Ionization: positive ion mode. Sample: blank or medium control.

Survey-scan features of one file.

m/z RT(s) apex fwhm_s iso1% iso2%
88.076 1634 5.6e5 14 - -
104.071 1640 1.7e5 12 - -
81.045 1646 1.1e6 8 - -
127.061 1646 3.0e5 22 - -
97.040 1648 4.5e5 10 - -
124.087 1653 3.4e5 46 - -
88.051 1653 3.3e5 64 - -
125.071 1653 1.9e5 34 - -
122.097 1654 2.1e5 32 - -
136.062 1656 1.4e5 107 - -
83.061 1658 4.0e6 26 6 -
112.087 1660 4.2e5 24 - -
82.053 1660 4.2e5 32 - -
130.159 1662 2.6e6 36 9 -
95.061 1662 7.5e5 36 - -
88.076 1662 5.4e5 28 - -
97.040 1662 4.7e5 10 - -
82.053 1670 4.5e5 8 - -
88.051 1670 3.3e5 20 - -
81.045 1673 1.2e6 26 - -
